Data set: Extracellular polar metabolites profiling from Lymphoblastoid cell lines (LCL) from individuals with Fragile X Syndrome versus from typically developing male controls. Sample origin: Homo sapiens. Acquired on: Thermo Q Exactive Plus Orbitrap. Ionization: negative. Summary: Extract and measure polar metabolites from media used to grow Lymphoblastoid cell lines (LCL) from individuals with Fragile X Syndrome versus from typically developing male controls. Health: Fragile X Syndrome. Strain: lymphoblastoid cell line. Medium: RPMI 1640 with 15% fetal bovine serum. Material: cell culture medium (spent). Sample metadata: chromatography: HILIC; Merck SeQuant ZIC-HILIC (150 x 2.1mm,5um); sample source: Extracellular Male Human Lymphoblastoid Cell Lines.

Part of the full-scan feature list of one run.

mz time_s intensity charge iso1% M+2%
84.008 339 2.0e5 - - -
181.954 339 1.7e5 - - -
581.110 339 1.4e5 - - -
245.945 339 1.0e5 - - -
446.058 339 6.9e4 - - -
378.985 339 6.0e4 - - -
317.045 339 3.3e5 - - -
119.034 340 3.2e5 - - -
297.153 340 2.6e5 - - -
97.057 340 2.6e5 - - -
155.009 340 2.2e5 - - -
267.074 340 1.9e5 1 7 -
87.044 340 1.9e5 - - -
205.159 340 1.7e5 - - -
89.050 340 1.7e5 - - -
265.148 340 1.7e5 - - -
168.014 340 1.2e5 - - -
225.089 341 4.3e5 - - -
430.084 341 3.6e5 - - -
315.050 341 3.3e5 1 8 -
237.089 341 2.7e5 - - -
230.104 341 2.6e5 - - -
246.099 341 2.0e5 - - -
82.953 341 1.7e5 - - -
253.084 341 1.4e5 - - -
295.034 341 1.3e5 - - -
258.100 341 1.1e5 - - -
260.115 341 1.1e5 - - -
312.998 341 1.1e5 - - -
278.116 341 9.7e4 - - -
77.968 341 9.6e4 - - -
227.948 341 9.6e4 - - -
267.100 341 9.1e4 - - -
268.095 341 9.1e4 - - -
340.203 341 8.8e4 - - -
249.089 341 8.5e4 - - -
466.074 341 8.1e4 1 17 -
234.099 341 7.9e4 - - -
298.106 341 7.6e4 - - -
273.111 341 7.3e4 - - -
298.142 341 6.9e4 - - -
290.116 341 6.9e4 - - -
319.115 341 5.9e4 - - -
442.040 342 5.7e4 1 28 -
128.014 343 4.4e5 - - -
128.054 343 4.3e5 - - -
115.075 343 2.5e5 - - -
128.011 343 2.4e5 - - -
220.101 343 2.4e5 - - -
84.044 343 2.1e5 - - -
89.030 343 1.3e5 - - -
279.048 343 1.2e5 - - -
294.179 343 6.8e4 - - -
254.116 343 5.4e4 - - -
310.096 344 7.3e4 - - -
231.005 344 6.3e4 - - -
110.035 346 4.5e5 - - -
94.003 346 4.2e5 - - -
160.051 346 4.1e5 - - -
196.062 346 4.0e5 - - -
108.055 346 4.0e5 - - -
161.046 346 3.9e5 - - -
117.019 346 3.8e5 - - -
258.081 346 3.7e5 - - -
201.077 346 3.6e5 - - -
174.078 346 3.3e5 - - -
228.089 346 3.3e5 1 4 -
96.055 346 3.2e5 - - -
125.035 346 3.2e5 - - -
116.024 346 3.2e5 - - -
134.071 346 2.9e5 - - -
185.082 346 2.7e5 - - -
111.055 346 2.6e5 - - -
200.093 346 2.5e5 - - -
162.078 346 2.4e5 - - -
164.046 346 2.3e5 - - -
89.013 346 2.3e5 - - -
191.093 346 2.1e5 - - -
224.094 346 2.1e5 - - -
166.061 346 2.0e5 - - -
160.062 346 2.0e5 - - -
113.034 346 1.9e5 - - -
241.084 346 1.8e5 - - -
243.100 346 1.8e5 - - -
255.100 346 1.7e5 - - -
226.073 346 1.5e5 - - -
266.116 346 1.5e5 - - -
251.105 346 1.4e5 - - -
99.924 346 1.3e5 - - -
559.115 346 1.3e5 - - -
223.073 346 1.3e5 - - -
244.084 346 1.3e5 - - -
257.115 346 1.2e5 - - -
264.100 346 1.2e5 - - -
240.089 346 1.2e5 - - -
282.111 346 1.2e5 - - -
230.068 346 1.1e5 - - -
250.085 346 1.0e5 - - -
294.111 346 1.0e5 - - -
226.952 346 9.9e4 - - -
296.127 346 9.7e4 - - -
221.104 346 9.2e4 - - -
222.078 346 8.8e4 - - -
317.102 346 8.4e4 - - -
221.067 346 7.9e4 - - -
227.094 346 7.7e4 - - -
243.063 346 7.6e4 - - -
234.063 346 7.4e4 - - -
256.095 346 7.3e4 - - -
252.089 346 7.3e4 - - -
233.104 346 7.1e4 - - -
235.074 346 7.1e4 - - -
248.115 346 7.0e4 - - -
265.121 346 7.0e4 - - -
238.084 346 6.8e4 - - -
229.072 346 6.8e4 - - -
254.105 346 6.8e4 - - -
271.095 346 6.7e4 - - -
245.079 346 6.4e4 - - -
283.131 346 6.2e4 - - -
411.127 346 6.2e4 - - -
231.099 346 6.2e4 - - -
284.126 346 6.2e4 - - -
231.088 346 6.1e4 - - -
239.068 346 6.1e4 - - -
281.116 346 6.0e4 - - -
224.057 346 6.0e4 - - -
309.122 346 5.9e4 - - -
229.109 346 5.8e4 - - -
242.068 346 5.7e4 - - -
310.142 346 5.6e4 - - -
235.083 346 5.6e4 - - -
269.079 346 5.6e4 - - -
253.103 346 5.5e4 - - -
226.092 346 5.4e4 - - -
165.076 347 3.0e5 - - -
283.068 347 1.9e5 1 7 -
89.015 347 8.3e4 - - -
248.007 347 6.0e4 - - -
343.995 347 5.4e4 - - -
294.120 347 5.3e4 - - -
245.115 347 4.5e4 - - -
267.953 348 8.8e4 - - -
128.049 350 4.0e5 - - -
204.017 350 1.3e5 - - -
178.072 350 1.2e5 - - -
333.006 350 7.6e4 - - -
265.094 350 5.8e4 - - -
269.051 350 5.0e4 - - -
100.039 351 2.3e5 - - -
128.070 351 1.3e5 - - -
112.050 351 9.3e4 - - -
295.055 351 8.7e4 - - -
221.974 351 6.9e4 - - -
335.002 351 6.0e4 - - -
123.044 351 5.8e4 - - -
231.006 351 5.6e4 - - -
257.176 351 4.5e4 - - -
116.070 353 3.7e5 - - -
182.963 353 2.5e5 - - -
302.001 353 2.0e5 - - -
113.023 353 7.5e4 - - -
112.003 353 6.7e4 - - -
220.083 353 5.0e4 - - -
112.998 353 4.8e4 - - -
301.042 353 8.4e4 - - -
190.009 354 1.1e5 - - -
203.077 354 4.8e4 - - -
276.016 354 4.4e4 - - -
354.107 354 6.6e4 1 20 -
115.920 356 3.7e5 - - -
239.059 356 2.2e5 1 18 -
150.038 356 1.2e5 - - -
101.932 356 6.5e4 - - -
299.068 356 9.2e4 1 9 -
146.071 357 3.5e5 - - -
119.060 357 2.3e5 - - -
96.055 357 2.2e5 - - -
150.030 357 2.1e5 - - -
135.030 357 2.0e5 - - -
212.094 357 2.0e5 - - -
199.073 357 1.6e5 - - -
164.082 357 1.5e5 - - -
138.030 357 1.5e5 - - -
199.062 357 1.4e5 - - -
176.046 357 1.3e5 - - -
162.030 357 1.3e5 - - -
176.082 357 1.2e5 - - -
170.046 357 1.2e5 - - -
98.035 357 1.2e5 - - -
229.008 357 1.1e5 - - -
193.072 357 1.1e5 - - -
139.014 357 1.1e5 - - -
178.061 357 1.1e5 - - -
108.032 357 1.0e5 - - -
187.073 357 9.9e4 - - -
201.089 357 9.4e4 - - -
248.971 357 9.3e4 - - -
218.068 357 9.2e4 - - -
218.104 357 8.8e4 - - -
115.050 357 8.7e4 - - -
92.032 357 8.5e4 - - -
213.185 357 7.0e4 - - -
126.030 357 6.5e4 - - -
89.029 357 6.1e4 - - -
160.070 357 5.8e4 - - -
285.110 357 5.7e4 - - -
72.008 357 5.4e4 - - -
241.120 357 5.4e4 - - -
178.050 357 5.1e4 - - -
277.013 357 5.1e4 - - -
136.998 357 5.1e4 - - -
215.068 357 5.0e4 - - -
256.120 357 4.6e4 - - -
213.089 358 3.5e5 - - -
187.062 358 3.5e5 - - -
202.073 358 3.4e5 - - -
160.051 358 3.1e5 - - -
210.078 358 2.9e5 - - -
117.020 358 2.7e5 - - -
158.046 358 2.5e5 - - -
161.082 358 2.4e5 - - -
214.073 358 2.3e5 - - -
183.067 358 2.2e5 - - -
184.062 358 2.2e5 - - -
201.078 358 2.0e5 - - -
200.093 358 2.0e5 - - -
135.055 358 1.8e5 - - -
211.073 358 1.8e5 - - -
188.057 358 1.8e5 - - -
156.056 358 1.7e5 - - -
174.066 358 1.5e5 - - -
200.057 358 1.5e5 - - -
142.040 358 1.4e5 - - -
158.071 358 1.4e5 - - -
155.035 358 1.3e5 - - -
94.028 358 1.3e5 - - -
135.019 358 1.2e5 - - -
176.057 358 1.1e5 - - -
169.051 358 1.1e5 - - -
180.989 358 1.1e5 - - -
185.046 358 1.1e5 - - -
213.078 358 1.1e5 - - -
158.054 358 9.2e4 - - -
144.019 358 8.7e4 - - -
95.060 358 8.6e4 - - -
215.093 358 8.6e4 - - -
115.029 358 8.6e4 - - -
118.003 358 8.5e4 - - -
212.057 358 8.2e4 - - -
180.077 358 7.8e4 - - -
108.044 358 6.2e4 - - -
319.077 358 5.5e4 - - -
219.088 358 5.5e4 - - -
185.117 358 5.0e4 - - -
214.109 358 4.9e4 - - -
142.050 358 4.7e4 - - -
225.064 359 1.4e5 1 5 -
176.001 360 2.2e5 - - -
141.066 360 1.2e5 - - -
233.021 360 1.0e5 - - -
209.968 360 9.5e4 - - -
126.986 360 7.2e4 - - -
219.175 360 5.9e4 - - -
158.060 360 4.9e4 - - -
185.154 361 1.0e5 - - -
147.055 361 7.3e4 - - -
245.971 361 6.7e4 - - -
135.044 361 5.7e4 - - -
178.902 363 2.8e5 - - -
89.021 363 2.4e5 - - -
129.018 363 2.0e5 - - -
116.034 363 1.0e5 - - -
231.100 363 5.6e4 - - -
288.966 364 2.9e5 1 12 2
119.034 364 2.6e5 - - -
89.020 364 2.2e5 - - -
203.057 364 9.2e4 - - -
162.892 364 9.1e4 - - -
174.016 364 8.7e4 - - -
316.890 364 5.4e4 - - -
174.041 364 4.6e4 - - -
110.043 366 1.3e5 - - -
182.046 366 1.2e5 - - -
74.992 366 1.1e5 - - -
205.108 366 5.3e4 - - -
155.082 366 4.6e4 - - -
99.007 367 1.1e5 - - -
88.996 367 8.1e4 - - -
225.024 367 5.8e4 - - -
203.973 367 5.3e4 - - -
218.981 367 4.7e4 - - -
71.012 368 2.1e5 - - -
256.094 368 1.1e5 - - -
184.954 368 1.0e5 - - -
160.892 368 6.8e4 - - -
246.972 368 6.2e4 - - -
221.975 370 8.4e4 1 10 -
122.966 370 6.1e4 - - -
156.894 370 5.3e4 - - -
94.037 370 5.0e4 - - -
226.083 371 1.6e5 1 6 -
115.943 371 5.4e4 - - -
170.996 373 1.8e5 - - -
204.089 373 1.2e5 - - -
197.082 373 7.7e4 - - -
115.014 373 7.2e4 - - -
84.019 373 6.0e4 - - -
164.057 373 5.9e4 - - -
149.035 373 5.7e4 - - -
100.003 373 5.5e4 - - -
159.893 373 5.4e4 - - -
106.036 373 5.0e4 - - -
123.030 373 4.9e4 - - -
158.949 373 4.9e4 - - -
207.088 373 4.8e4 - - -
96.044 373 4.6e4 - - -
215.057 373 4.5e4 - - -
72.008 373 4.5e4 - - -
242.078 373 4.8e4 - - -
117.020 374 1.6e5 - - -
90.922 374 1.2e5 - - -
137.046 374 7.7e4 - - -
227.068 374 6.9e4 - - -
97.003 374 6.8e4 - - -
104.024 374 6.7e4 - - -
164.065 374 5.3e4 - - -
158.126 374 5.1e4 - - -
84.027 374 5.0e4 - - -
123.044 374 4.8e4 - - -
189.089 374 4.8e4 - - -
293.115 374 4.5e4 - - -
180.957 374 4.4e4 - - -
135.894 374 4.3e4 - - -
135.944 376 4.5e4 - - -
215.067 377 9.2e4 - - -
259.130 377 7.3e4 - - -
115.002 377 6.4e4 - - -
75.007 379 2.7e5 - - -
89.026 379 1.9e5 - - -
176.071 379 7.4e4 - - -
155.045 379 5.8e4 - - -
138.019 379 5.4e4 - - -
222.098 379 5.2e4 - - -
178.073 379 5.0e4 - - -
158.054 379 4.8e4 - - -
180.033 380 3.0e5 - - -
153.029 380 1.9e5 - - -
88.996 380 6.4e4 - - -
108.933 380 5.4e4 - - -
126.055 380 4.3e4 - - -
244.065 381 1.2e5 1 20 -
202.119 381 1.0e5 - - -
265.044 381 5.3e4 - - -
116.923 381 4.7e4 - - -
342.988 381 4.3e4 - - -
146.081 383 2.5e5 - - -
214.021 383 1.2e5 - - -
117.054 383 5.6e4 - - -
72.008 383 5.0e4 - - -
173.007 384 1.8e5 - - -
236.004 384 1.2e5 - - -
171.040 384 6.5e4 - - -
146.024 384 4.3e4 - - -
160.062 386 1.9e5 - - -
76.003 386 1.7e5 - - -
104.024 386 1.3e5 - - -
152.022 386 1.2e5 - - -
127.050 386 1.2e5 - - -
325.042 386 1.1e5 1 7 -
180.077 386 1.1e5 - - -
140.045 386 1.1e5 - - -
251.951 386 1.0e5 1 10 -
100.984 386 9.6e4 - - -
94.040 386 8.3e4 - - -
115.014 386 8.0e4 - - -
213.000 386 6.6e4 - - -
115.050 386 6.5e4 - - -
118.932 386 6.2e4 - - -
100.003 386 5.8e4 - - -
117.020 387 1.9e5 - - -
118.926 387 1.8e5 - - -
174.078 387 1.5e5 - - -
89.013 387 1.4e5 - - -
178.061 387 1.3e5 - - -
135.067 387 1.3e5 - - -
158.035 387 1.1e5 - - -
199.062 387 1.1e5 - - -
188.093 387 9.0e4 - - -
132.039 387 8.9e4 - - -
172.051 387 8.1e4 - - -
201.089 387 7.0e4 - - -
147.055 387 6.9e4 - - -
123.030 387 6.4e4 - - -
215.093 387 6.4e4 - - -
95.060 387 6.3e4 - - -
80.010 387 6.0e4 - - -
119.035 387 6.0e4 - - -
212.057 387 6.0e4 - - -
92.032 387 5.7e4 - - -
